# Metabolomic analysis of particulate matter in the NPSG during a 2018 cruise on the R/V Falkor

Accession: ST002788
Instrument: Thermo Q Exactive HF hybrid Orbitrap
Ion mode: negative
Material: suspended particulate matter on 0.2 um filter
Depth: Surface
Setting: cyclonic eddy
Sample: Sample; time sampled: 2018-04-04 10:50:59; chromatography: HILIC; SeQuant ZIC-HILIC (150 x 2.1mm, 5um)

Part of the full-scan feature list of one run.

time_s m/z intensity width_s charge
643 157.051 3.5e5 5 -
643 107.024 2.4e5 19 -
643 94.913 1.9e5 5 -
643 198.078 1.8e5 14 -
643 121.040 1.5e5 8 -
643 114.019 1.5e5 26 -
643 160.051 1.3e5 10 -
643 96.008 1.1e5 5 -
643 185.154 9.8e4 8 -
643 180.029 8.8e4 8 -
643 210.078 8.0e4 10 -
644 99.044 3.2e5 47 -
645 133.984 4.3e5 56 -
645 117.055 1.1e5 19 -
646 61.027 2.4e5 17 -
646 221.066 1.8e5 45 -
646 60.869 4.8e5 9 -
647 60.967 4.9e5 12 -
647 61.010 1.4e5 15 -
648 61.115 5.6e5 24 -
648 61.017 3.8e5 14 -
648 82.029 3.8e5 7 -
648 134.960 2.5e5 91 -
648 101.060 2.5e5 101 -
648 168.004 1.2e5 15 -
648 227.351 1.0e5 5 -
649 128.034 3.3e5 13 -
649 114.935 2.5e5 29 -
649 158.008 1.2e5 25 -
649 97.972 7.4e4 8 -
650 84.008 1.6e5 91 -
650 150.959 1.4e5 90 -
650 233.067 8.2e4 9 -
651 317.055 3.7e5 12 -
651 102.055 2.9e5 14 -
651 186.025 2.9e5 11 -
651 194.996 1.8e5 18 -
652 243.124 1.4e5 46 -
653 61.036 1.9e5 58 -
653 192.972 1.8e5 79 -
654 147.048 1.5e5 15 -
654 61.037 9.9e4 18 -
654 152.034 9.6e4 32 -
656 227.356 1.8e5 9 -
656 201.113 1.2e5 97 -
656 333.156 1.0e5 36 -
656 317.161 8.4e4 28 -
656 117.003 1.2e5 21 -
656 136.076 1.2e5 48 -
656 180.030 8.2e4 12 -
657 115.039 3.4e5 189 -
657 61.027 2.2e5 17 -
657 153.018 1.1e5 34 -
657 217.071 9.4e4 15 -
658 352.146 3.1e5 12 -
658 196.025 1.7e5 48 -
658 108.019 1.6e5 5 -
658 273.098 1.2e5 7 -
659 375.119 1.9e5 13 -
659 341.109 1.8e5 11 -
659 157.086 1.1e5 26 -
659 185.154 8.4e4 10 -
660 273.135 1.6e5 7 -
660 61.005 1.3e5 11 -
661 391.123 1.0e5 10 -
661 155.070 1.0e5 47 -
662 389.126 3.1e5 14 -
662 98.024 2.3e5 39 -
662 65.997 1.8e5 7 -
662 117.055 9.0e4 14 -
663 130.040 5.5e5 4 -
663 120.056 5.1e5 4 -
663 118.040 4.4e5 4 -
663 105.045 4.2e5 5 -
663 157.051 4.1e5 4 -
663 122.035 4.1e5 4 -
663 171.067 3.2e5 5 -
663 189.040 2.7e5 93 -
663 133.051 2.7e5 6 -
663 177.077 1.9e5 6 -
663 198.078 1.8e5 6 -
663 93.008 1.5e5 10 -
663 184.007 1.1e5 15 -
664 191.056 5.7e5 102 -
664 149.994 1.6e5 39 -
664 116.019 8.8e4 6 -
665 132.029 3.2e5 13 -
667 125.899 2.4e5 23 -
667 226.054 1.0e5 18 -
667 133.984 4.4e5 128 -
667 61.002 3.5e5 12 -
668 127.039 3.3e5 6 -
668 61.027 2.6e5 5 -
668 284.268 2.0e5 29 -
668 429.125 1.4e5 5 -
669 60.978 1.2e5 12 -
669 273.098 7.7e4 10 -
670 61.009 1.7e5 50 -
670 60.974 1.6e5 17 -
670 257.939 1.2e5 24 -
670 307.140 9.9e4 9 -
671 131.034 5.8e5 25 -
674 90.009 2.0e5 4 -
674 66.009 1.9e5 11 -
674 172.062 1.1e5 9 -
674 94.963 7.7e4 15 -
675 60.870 5.6e5 6 -
675 121.051 2.9e5 6 -
675 184.007 1.0e5 5 -
676 122.035 2.1e5 6 -
676 94.913 1.5e5 16 -
676 111.019 1.2e5 11 -
676 125.035 9.6e4 18 -
676 127.896 9.0e4 26 -
677 64.000 1.2e5 15 -
678 103.039 1.3e5 29 -
678 233.103 1.1e5 21 -
678 116.019 8.8e4 19 -
678 117.055 8.4e4 6 -
681 61.027 2.4e5 21 -
681 174.940 1.0e5 8 -
683 61.003 2.2e5 9 -
683 256.947 1.1e5 25 -
684 93.008 1.1e5 15 -
685 114.935 2.8e5 101 -
685 177.040 2.7e5 85 -
685 93.960 1.3e5 19 -
685 96.056 8.5e4 7 -
686 61.009 1.7e5 12 -
686 187.097 1.6e5 28 -
686 148.032 1.2e5 39 -
686 263.114 1.2e5 15 -
686 185.154 1.1e5 18 -
686 138.019 8.1e4 15 -
687 271.119 9.1e4 5 -
689 73.028 4.8e5 87 -
689 93.033 2.4e5 181 -
689 171.138 1.5e5 119 -
689 157.086 1.0e5 15 -
689 117.003 7.2e4 15 -
691 77.053 2.1e5 14 -
691 155.071 1.4e5 7 -
691 80.011 1.3e5 44 -
691 149.962 9.5e4 22 -
691 198.078 8.5e4 11 -
692 227.356 1.6e5 14 -
692 217.108 1.3e5 9 -
692 111.044 9.9e4 10 -
693 114.019 1.5e5 54 -
693 61.009 1.4e5 9 -
693 245.103 1.2e5 27 -
693 317.161 8.5e4 7 -
693 134.071 7.2e4 8 -
694 135.970 2.6e5 123 -
694 61.003 2.6e5 20 -
694 116.019 1.2e5 12 -
694 201.113 1.2e5 9 -
695 257.939 1.2e5 9 -
696 249.970 2.6e5 20 -
696 93.008 1.5e5 15 -
697 148.961 6.6e5 120 -
697 61.017 4.6e5 10 -
697 60.967 3.8e5 7 -
697 101.023 2.9e5 137 -
697 94.963 9.8e4 19 -
697 134.864 7.7e4 8 -
697 154.946 7.6e4 9 -
698 100.039 7.7e4 14 -
699 184.007 9.7e4 25 -
699 174.940 7.2e4 8 -
700 171.015 2.4e5 15 -
700 93.960 1.1e5 6 -
700 115.003 1.0e5 10 -
700 168.004 1.0e5 29 -
701 61.009 1.4e5 19 -
702 60.977 1.6e5 17 -
703 149.046 2.0e5 17 -
703 149.994 1.2e5 19 -
703 157.086 1.2e5 38 -
703 100.003 7.5e4 7 -
704 157.051 3.6e5 8 -
704 68.013 3.3e5 9 -
704 118.040 3.3e5 8 -
704 134.035 3.2e5 15 -
704 150.066 2.7e5 7 -
704 124.051 1.8e5 20 -
704 90.009 1.4e5 22 -
704 145.013 9.9e4 20 -
704 117.003 9.4e4 21 -
705 111.019 1.8e5 17 -
705 156.942 1.4e5 94 -
705 64.000 1.1e5 12 -
705 195.030 9.6e4 9 -
706 94.913 1.6e5 22 -
707 61.027 2.4e5 47 -
707 117.055 9.6e4 11 -
707 65.013 5.0e5 8 -
707 92.024 4.7e5 5 -
707 148.051 4.6e5 9 -
707 82.029 4.4e5 31 -
707 136.051 4.3e5 14 -
707 163.062 3.8e5 16 -
707 122.035 3.8e5 10 -
707 66.009 3.7e5 11 -
707 121.051 3.6e5 16 -
707 82.040 3.1e5 35 -
707 110.035 2.4e5 11 -
707 108.019 2.0e5 35 -
707 146.071 1.7e5 11 -
707 125.035 1.6e5 20 -
707 138.066 1.4e5 22 -
707 121.040 1.4e5 21 -
707 96.008 1.4e5 59 -
707 96.056 1.2e5 10 -
707 103.039 1.2e5 27 -
707 202.073 1.2e5 7 -
707 110.043 1.1e5 9 -
707 112.998 1.0e5 14 -
707 116.024 9.8e4 5 -
707 207.953 7.8e4 7 -
707 123.019 7.6e4 8 -
708 87.008 4.6e5 120 -
708 60.870 4.1e5 5 -
708 206.952 2.7e5 139 -
708 191.975 2.0e5 31 -
708 231.087 1.5e5 46 -
708 61.005 1.2e5 9 -
708 172.062 1.1e5 16 -
708 245.103 1.0e5 9 -
708 256.947 9.0e4 15 -
709 421.076 1.4e5 16 -
709 127.896 9.0e4 13 -
710 61.027 2.2e5 5 -
710 307.140 8.1e4 7 -
711 116.933 1.5e5 49 -
711 333.156 1.0e5 9 -
711 179.056 9.9e4 15 -
712 61.002 6.0e5 4 -
712 60.869 4.9e5 4 -
713 61.115 5.1e5 16 -
713 190.974 3.8e5 163 -
714 171.102 1.7e5 7 -
714 100.039 8.9e4 9 -
715 94.963 1.0e5 11 -
716 61.017 4.4e5 11 -
716 61.036 1.6e5 17 -
717 149.994 1.3e5 36 -
717 237.124 1.0e5 9 -
718 171.067 4.3e5 6 -
718 131.035 4.0e5 8 -
718 130.040 3.3e5 12 -
718 144.056 2.1e5 12 -
718 186.078 2.1e5 15 -
718 147.067 2.1e5 34 -
718 189.077 1.9e5 14 -
718 121.040 1.5e5 10 -
718 172.062 1.4e5 8 -
718 202.073 1.4e5 8 -
718 162.067 1.3e5 36 -
718 133.040 1.3e5 7 -
718 233.103 1.2e5 40 -
718 108.056 9.8e4 7 -
720 60.957 2.3e5 5 -
720 272.925 8.1e4 9 -
721 93.008 1.5e5 7 -
722 140.965 3.2e5 167 -
724 60.974 1.5e5 22 -
724 256.947 1.0e5 9 -
725 61.009 1.7e5 12 -
725 245.103 1.4e5 34 -
726 138.019 8.7e4 12 -
727 165.019 3.5e5 24 -
727 60.974 1.5e5 16 -
727 61.010 1.4e5 5 -
727 102.988 2.6e5 79 -
727 173.008 2.3e5 28 -
727 87.019 8.5e4 9 -
728 134.981 4.9e5 192 -
728 61.017 4.4e5 9 -
728 60.869 4.3e5 8 -
729 72.008 9.4e4 13 -
729 275.114 8.5e4 6 -
730 217.108 1.2e5 55 -
730 114.019 1.1e5 17 -
730 155.071 9.1e4 8 -
731 259.119 2.0e5 165 -
731 128.034 9.8e4 21 -
732 61.009 1.5e5 19 -
733 112.998 9.3e4 10 -
734 219.175 2.4e5 122 -
734 93.008 1.6e5 14 -
734 115.003 1.4e5 46 -
734 149.962 1.1e5 35 -
734 256.947 9.9e4 13 -
734 116.024 7.6e4 8 -
735 90.009 1.4e5 15 -
735 64.000 1.3e5 22 -
736 133.013 4.8e5 26 -
736 60.957 1.6e5 15 -
736 185.154 1.1e5 28 -
737 60.967 4.5e5 9 -
737 157.015 1.8e5 27 -
737 103.039 1.4e5 17 -
737 113.060 8.0e4 7 -
738 171.067 3.1e5 15 -
738 147.067 1.6e5 12 -
738 158.007 1.3e5 17 -
738 237.124 8.0e4 6 -
738 133.040 7.2e4 9 -
739 121.051 2.8e5 8 -
739 131.035 2.6e5 10 -
739 123.055 2.5e5 19 -
739 108.019 2.2e5 15 -
739 125.035 1.1e5 9 -
739 116.019 1.1e5 6 -
739 146.071 1.1e5 7 -
739 155.070 1.0e5 20 -
739 189.040 9.9e4 5 -
739 198.955 9.4e4 20 -
739 117.055 7.5e4 15 -
740 257.939 1.8e5 17 -
740 243.124 1.4e5 24 -
740 113.023 7.8e4 15 -
741 65.013 4.1e5 7 -
741 65.997 2.3e5 32 -
741 95.024 2.1e5 8 -
741 111.055 1.8e5 18 -
741 114.019 1.2e5 12 -
741 136.076 1.1e5 35 -
741 94.963 1.1e5 36 -
741 96.056 9.9e4 5 -
742 138.019 9.2e4 7 -
743 92.024 4.1e5 7 -
743 68.013 4.0e5 9 -
743 107.024 2.7e5 6 -
743 110.035 1.8e5 15 -
743 121.040 1.8e5 5 -
743 162.066 1.7e5 5 -
743 138.066 1.2e5 13 -
743 127.896 9.4e4 28 -
743 134.071 8.2e4 5 -
744 186.078 1.5e5 9 -
744 150.959 1.1e5 23 -
745 61.027 2.7e5 15 -
747 60.869 5.0e5 15 -
747 80.011 1.4e5 68 -
748 112.998 8.8e4 20 -
749 231.087 1.3e5 24 -
750 83.993 9.8e4 18 -
751 105.045 2.9e5 11 -
751 60.957 2.9e5 20 -
751 150.066 2.5e5 15 -
751 61.009 2.0e5 29 -
751 110.035 1.5e5 20 -
751 125.035 1.3e5 7 -
751 61.006 1.0e5 14 -
751 97.039 8.4e4 5 -
752 146.071 1.2e5 11 -
752 111.044 7.4e4 17 -
753 172.976 2.2e5 64 -
753 108.019 1.4e5 14 -
753 60.974 1.4e5 36 -
754 120.056 4.2e5 10 -
754 137.035 9.3e4 6 -
754 184.007 7.4e4 10 -
755 131.035 5.4e5 5 -
755 172.957 4.3e5 4 -
755 118.040 4.0e5 13 -
755 76.969 4.0e5 35 -
755 130.040 4.0e5 14 -
755 171.067 4.0e5 10 -
755 148.051 3.9e5 13 -
755 136.051 3.8e5 8 -
755 121.051 3.6e5 11 -
755 122.035 3.5e5 9 -
755 134.035 3.4e5 14 -
755 163.062 3.3e5 10 -
755 157.051 3.0e5 14 -
755 66.009 3.0e5 7 -
755 133.051 2.8e5 11 -
755 132.867 2.8e5 6 -
755 147.067 2.6e5 4 -
755 94.913 2.2e5 7 -
755 186.078 2.0e5 12 -
755 107.024 2.0e5 19 -
755 134.864 1.8e5 10 -
755 144.056 1.7e5 10 -
755 111.019 1.6e5 7 -
755 146.035 1.6e5 5 -
755 187.062 1.4e5 13 -
755 149.046 1.4e5 15 -
755 116.024 1.3e5 5 -
755 95.024 1.3e5 10 -
755 202.073 1.2e5 11 -
755 160.051 1.1e5 8 -
755 96.008 1.1e5 6 -
755 172.062 1.1e5 8 -
755 89.013 1.0e5 6 -
755 210.078 8.5e4 7 -
756 74.024 1.9e5 58 -
